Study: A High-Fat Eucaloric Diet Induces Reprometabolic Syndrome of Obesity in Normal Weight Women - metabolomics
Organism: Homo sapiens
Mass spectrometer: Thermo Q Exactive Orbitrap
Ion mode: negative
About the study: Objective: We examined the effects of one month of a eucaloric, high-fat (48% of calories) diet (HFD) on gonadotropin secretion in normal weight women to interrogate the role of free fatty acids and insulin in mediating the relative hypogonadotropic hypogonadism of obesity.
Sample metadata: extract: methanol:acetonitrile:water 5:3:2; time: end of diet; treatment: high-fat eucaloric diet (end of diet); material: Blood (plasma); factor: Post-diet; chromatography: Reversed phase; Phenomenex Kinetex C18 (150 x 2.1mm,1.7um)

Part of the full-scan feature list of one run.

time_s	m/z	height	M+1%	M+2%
36	135.970	4.2e5	-	-
36	150.889	3.9e5	-	-
36	73.028	3.0e5	-	-
36	254.990	2.5e5	-	-
36	87.044	2.4e5	-	-
36	260.024	2.3e5	-	-
36	198.028	2.1e5	-	-
36	112.984	1.8e5	-	-
36	181.036	1.7e5	-	-
36	118.898	1.7e5	-	-
36	110.023	1.4e5	-	-
36	235.974	1.1e5	-	-
36	156.894	1.0e5	-	-
36	236.971	9.6e4	-	-
36	138.889	9.2e4	-	-
36	99.006	8.9e4	-	-
36	150.066	8.0e4	-	-
36	124.039	7.9e4	-	-
36	133.049	7.1e4	-	-
36	132.056	6.6e4	-	-
36	316.992	5.9e4	-	-
36	245.114	5.1e4	-	-
36	181.050	3.9e5	-	-
36	321.966	3.6e5	-	-
36	144.011	3.0e5	-	-
36	255.088	2.3e5	-	-
36	187.097	1.3e5	-	-
36	143.045	1.2e5	-	-
36	160.892	1.2e5	-	-
36	323.963	1.1e5	-	-
36	74.960	9.3e4	-	-
36	161.893	8.2e4	-	-
36	630.992	5.0e4	-	-
37	172.957	3.1e5	-	-
37	260.999	2.1e5	-	-
37	194.905	1.4e5	-	-
37	76.969	1.4e5	-	-
37	95.979	1.3e5	-	-
37	100.984	7.4e4	-	-
37	244.998	6.5e4	-	-
37	227.997	6.2e4	-	-
37	114.038	2.3e4	-	-
37	121.028	4.0e5	-	-
37	274.141	7.3e4	-	-
37	230.992	4.7e4	-	-
38	203.020	3.0e5	-	-
38	167.043	2.5e5	-	-
38	243.039	2.1e5	-	-
38	292.059	1.5e5	-	-
38	411.004	1.4e5	-	-
38	383.967	1.3e5	-	-
38	205.017	9.4e4	-	-
38	181.965	8.6e4	-	-
38	79.956	8.6e4	-	-
38	249.021	7.4e4	-	-
38	85.028	4.8e5	-	-
38	313.113	4.7e5	-	-
38	269.088	3.7e5	14	-
38	146.058	3.6e5	-	-
38	213.017	2.4e5	-	-
38	120.011	2.3e5	-	-
38	247.023	1.5e5	-	-
38	344.075	1.1e5	-	-
38	265.021	9.9e4	-	-
38	395.097	9.7e4	-	-
38	213.049	8.8e4	-	-
38	355.136	8.8e4	-	-
38	253.032	8.2e4	-	-
38	347.108	7.9e4	-	-
38	461.086	7.6e4	-	-
38	99.044	7.4e4	-	-
38	279.982	7.0e4	-	-
38	271.067	6.5e4	-	-
38	434.107	6.5e4	-	-
38	272.066	6.1e4	-	-
38	320.158	5.9e4	-	-
38	430.064	4.7e4	-	-
38	364.137	4.6e4	-	-
38	287.086	4.5e4	-	-
38	186.038	4.5e4	-	-
38	98.954	4.2e4	-	-
38	242.052	4.0e4	-	-
38	99.990	3.9e4	-	-
38	137.046	3.8e4	-	-
38	193.023	2.7e4	-	-
38	168.040	2.6e4	-	-
38	347.014	2.5e4	-	-
38	323.110	3.7e5	-	-
38	175.024	3.5e5	-	-
38	159.029	3.5e5	-	-
38	310.115	2.8e5	-	-
38	95.012	2.5e5	-	-
38	125.023	2.4e5	-	-
38	193.035	1.8e5	-	-
38	237.061	1.5e5	-	-
38	357.104	1.4e5	-	-
38	300.076	1.4e5	-	-
38	99.007	1.2e5	-	-
38	83.012	1.2e5	-	-
38	141.018	1.1e5	-	-
38	299.098	1.1e5	-	-
38	222.062	1.0e5	-	-
38	167.082	7.8e4	-	-
38	226.057	7.3e4	-	-
38	147.029	7.2e4	-	-
38	342.140	6.0e4	-	-
38	316.117	5.6e4	-	-
38	132.065	5.4e4	-	-
38	282.084	5.1e4	-	-
38	163.024	4.3e4	-	-
38	173.008	3.9e4	-	-
38	147.040	3.1e4	-	-
38	94.003	2.6e4	-	-
39	117.018	2.7e5	-	-
39	307.115	2.5e5	-	-
39	218.067	7.9e4	-	-
39	97.028	5.1e4	-	-
39	405.048	2.7e4	-	-
39	284.980	2.6e4	-	-
39	342.998	2.4e4	-	-
39	466.053	4.8e5	17	-
39	278.982	4.6e5	-	-
39	102.055	3.1e5	-	-
39	358.115	2.5e5	-	-
39	282.120	1.5e5	-	-
39	157.036	1.5e5	-	-
39	151.060	1.3e5	-	-
39	241.999	1.1e5	-	-
39	381.102	8.6e4	-	-
39	134.060	7.7e4	-	-
39	217.037	6.7e4	-	-
39	341.109	6.6e4	-	-
39	321.081	5.5e4	-	-
39	217.048	5.3e4	-	-
39	275.018	5.1e4	-	-
39	261.979	4.4e4	-	-
39	464.058	4.3e4	-	-
39	168.066	4.3e4	-	-
39	457.097	3.1e4	-	-
39	255.072	3.0e4	-	-
39	126.055	2.4e4	-	-
39	367.106	3.9e5	16	-
39	206.103	2.7e5	-	-
39	306.167	1.8e5	-	-
39	340.161	1.5e5	-	-
39	196.074	1.0e5	-	-
39	366.109	9.3e4	-	-
39	261.059	7.1e4	-	-
39	176.092	6.9e4	-	-
39	258.075	5.4e4	-	-
39	232.119	5.2e4	-	-
40	215.041	9.7e4	-	-
40	142.050	9.4e4	-	-
40	222.098	7.8e4	-	-
40	262.987	7.3e4	-	-
40	227.104	6.2e4	-	-
40	277.074	4.1e4	-	-
40	162.076	2.6e4	-	-
40	151.025	4.3e5	-	-
40	199.037	3.2e5	-	-
40	280.140	1.5e5	-	-
40	151.039	1.2e5	-	-
40	134.027	9.7e4	-	-
40	185.042	4.8e4	-	-
40	171.946	3.2e4	-	-
40	128.070	3.6e5	-	-
40	197.067	3.0e5	13	-
40	279.039	2.3e5	-	-
40	245.078	2.1e5	-	-
40	140.009	2.1e5	-	-
40	202.048	2.0e5	-	-
40	143.070	1.9e5	-	-
40	157.086	1.8e5	-	-
40	159.102	1.4e5	-	-
40	137.023	1.4e5	-	-
40	117.067	1.2e5	-	-
40	184.097	1.2e5	-	-
40	145.086	9.7e4	-	-
40	198.075	9.3e4	-	-
40	262.070	8.7e4	-	-
40	221.066	7.7e4	-	-
40	467.064	7.7e4	-	-
40	142.086	7.5e4	-	-
40	150.038	7.1e4	-	-
40	144.066	6.4e4	-	-
40	153.030	6.3e4	-	-
40	403.069	5.9e4	-	-
40	184.058	5.5e4	-	-
40	248.054	5.1e4	-	-
40	127.039	4.8e4	-	-
40	205.052	4.6e4	-	-
40	164.038	4.4e4	-	-
40	169.086	3.9e4	-	-
41	130.943	3.5e5	-	-
41	100.932	2.8e5	-	-
41	310.151	2.0e5	-	-
41	171.102	1.3e5	-	-
41	238.025	8.7e4	-	-
41	334.126	7.9e4	-	-
41	164.895	7.2e4	-	-
41	131.943	4.3e4	-	-
41	93.000	3.2e4	-	-
41	463.093	3.1e4	-	-
41	122.024	2.9e4	-	-
41	239.022	2.6e4	-	-
41	143.915	2.3e5	-	-
41	346.011	2.3e5	-	-
41	381.978	2.2e5	-	-
41	283.994	2.1e5	-	-
41	304.000	1.6e5	-	-
41	153.016	1.1e5	-	-
41	285.002	1.0e5	-	-
41	201.038	1.0e5	-	-
41	116.971	8.5e4	-	-
41	313.053	7.9e4	-	-
41	121.030	7.7e4	-	-
41	283.030	7.6e4	-	-
41	171.047	6.7e4	-	-
41	141.003	5.3e4	-	-
41	488.035	4.7e4	-	-
41	142.995	4.3e4	-	-
41	546.041	3.5e4	-	-
41	125.071	3.5e4	-	-
41	142.019	3.3e4	-	-
41	101.932	3.2e4	-	-
41	348.142	3.0e4	-	-
41	118.968	2.8e4	-	-
41	237.015	2.8e4	-	-
41	128.971	2.7e4	-	-
41	124.039	2.6e4	-	-
42	287.994	3.4e4	-	-
42	178.972	4.0e4	-	-
42	144.915	2.5e4	-	-
42	321.966	1.7e5	-	-
42	162.893	1.7e5	-	-
42	159.893	1.2e5	-	-
42	160.935	9.2e4	-	-
42	331.995	8.2e4	-	-
42	403.926	7.3e4	-	-
42	92.927	6.5e4	-	-
42	323.963	5.2e4	-	-
42	129.066	3.5e4	-	-
42	174.076	2.5e4	-	-
42	242.873	2.2e4	-	-
42	443.920	2.1e4	-	-
42	361.959	2.1e4	-	-
42	383.956	2.1e4	-	-
42	401.954	2.0e4	-	-
42	174.933	2.0e4	-	-
43	176.043	1.1e5	-	-
43	98.965	7.4e4	-	-
43	158.892	6.9e4	-	-
43	161.099	5.5e4	-	-
43	115.002	2.7e4	-	-
43	159.014	2.7e4	-	-
43	383.987	2.5e4	-	-
43	109.994	2.4e4	-	-
43	108.055	2.2e4	-	-
43	144.974	2.1e4	-	-
43	185.154	1.9e4	-	-
43	238.913	1.9e4	-	-
43	96.959	4.5e5	-	-
43	108.995	4.3e5	-	-
43	76.969	2.6e5	-	-
43	135.894	2.5e5	-	-
43	115.919	2.0e5	12	-
43	150.889	1.3e5	-	-
43	99.005	1.3e5	-	-
43	137.891	8.8e4	-	-
43	118.898	5.0e4	-	-
43	212.020	4.9e4	-	-
43	152.886	4.3e4	-	-
43	198.954	3.3e4	-	-
43	138.986	3.3e4	-	-
43	118.941	3.3e4	-	-
43	132.945	2.9e4	-	-
43	79.029	2.8e4	-	-
43	81.044	2.5e4	-	-
43	110.992	2.4e4	-	-
43	142.061	2.2e4	-	-
43	184.072	2.1e4	-	-
43	183.077	2.1e4	-	-
43	85.039	2.2e5	-	-
43	95.979	2.1e5	-	-
43	100.984	1.3e5	-	-
43	148.988	5.9e4	-	-
43	160.061	5.1e4	-	-
43	197.054	5.0e4	-	-
43	187.009	4.9e4	-	-
43	154.927	4.9e4	-	-
43	74.960	4.7e4	-	-
43	325.982	4.2e4	-	-
43	196.894	4.0e4	-	-
43	99.055	3.6e4	-	-
43	316.890	3.2e4	-	-
43	118.950	3.1e4	-	-
43	130.092	2.6e4	-	-
43	194.981	2.4e4	-	-
43	126.066	2.2e4	-	-
45	186.973	4.0e4	-	-
45	195.905	2.3e5	-	-
45	96.976	1.4e5	-	-
45	152.970	2.8e4	-	-
45	200.858	2.8e4	-	-
45	236.992	2.4e4	-	-
46	222.976	2.6e4	-	-
46	214.939	2.4e4	-	-
46	210.921	2.2e4	-	-
46	136.898	2.0e4	-	-
47	132.922	2.2e5	-	-
47	196.902	4.6e4	-	-
47	169.908	3.4e4	-	-
47	133.922	2.6e4	-	-
47	192.911	6.6e4	-	-
47	168.910	2.6e4	-	-
47	196.910	2.0e4	-	-
49	96.976	1.1e5	-	-
49	135.030	6.2e4	-	-
49	212.090	2.4e4	-	-
49	130.091	2.4e4	-	-
49	276.055	1.9e4	-	-
49	168.077	2.6e5	9	10
50	226.075	4.5e4	-	-
50	198.074	4.2e4	-	-
50	174.946	1.3e5	-	-
52	118.926	2.3e5	-	-
52	99.924	1.0e5	-	-
52	174.886	4.4e4	-	-
52	196.885	3.2e4	-	-
52	214.859	2.5e4	-	-
52	154.935	2.3e4	-	-
52	130.956	4.7e4	-	-
52	122.974	2.9e4	-	-
53	152.938	6.7e4	-	-
54	212.002	2.0e5	8	-
54	294.831	7.7e4	27	-
54	256.846	3.3e4	-	-
54	130.065	2.5e4	-	-
54	132.953	2.2e4	-	-
54	239.871	2.2e4	-	-
54	145.051	2.1e4	-	-
54	208.961	2.1e4	-	-
55	216.853	2.1e5	-	-
55	174.055	6.2e4	-	-
55	217.854	5.1e4	-	-
55	236.971	2.6e4	-	-
55	196.905	2.2e4	-	-
55	160.938	2.0e4	-	-
58	220.960	4.0e4	-	-
59	153.018	4.0e4	-	-
60	203.001	3.4e4	-	-
62	116.024	2.8e4	-	-
63	84.019	3.6e4	-	-
63	107.035	3.3e4	-	-
63	121.051	2.2e4	-	-
63	180.041	2.1e4	-	-
63	117.066	6.7e4	-	-
63	156.004	3.9e4	-	-
63	145.051	3.2e4	-	-
63	104.024	3.1e4	-	-
63	146.035	2.9e4	-	-
63	107.043	2.7e4	-	-
63	113.071	2.5e4	-	-
63	131.035	2.1e4	-	-
63	123.030	1.9e4	-	-
63	206.944	1.9e4	-	-
63	211.919	1.9e4	-	-
64	116.932	5.8e4	-	-
64	96.983	3.4e4	-	-
65	122.035	2.3e5	-	-
65	234.872	3.4e4	-	-
65	155.946	2.7e4	-	-
65	165.041	5.2e4	-	-
66	117.029	4.1e4	-	-
67	153.030	3.5e4	-	-
67	144.922	3.0e4	-	-
67	118.013	2.5e4	-	-
67	112.014	2.2e4	-	-
67	230.916	1.9e4	-	-
67	114.933	4.5e5	-	-
67	204.063	2.6e4	-	-
67	94.982	2.5e4	-	-
67	275.881	2.0e4	-	-
68	156.000	7.6e4	-	-
68	232.925	7.6e4	-	-
68	160.051	2.4e4	-	-
68	238.870	3.8e4	-	-
68	156.943	2.1e4	-	-
69	158.938	7.1e4	-	-
69	243.909	3.8e4	-	-
69	232.059	3.5e4	-	-
69	177.967	2.8e4	-	-
69	208.934	2.3e4	-	-
70	154.946	2.3e5	-	-
70	174.954	1.6e5	-	-
70	232.979	8.5e4	-	-
70	234.976	7.5e4	-	-
70	136.990	4.0e4	-	-
70	109.003	2.3e4	-	-
70	157.005	2.2e4	-	-
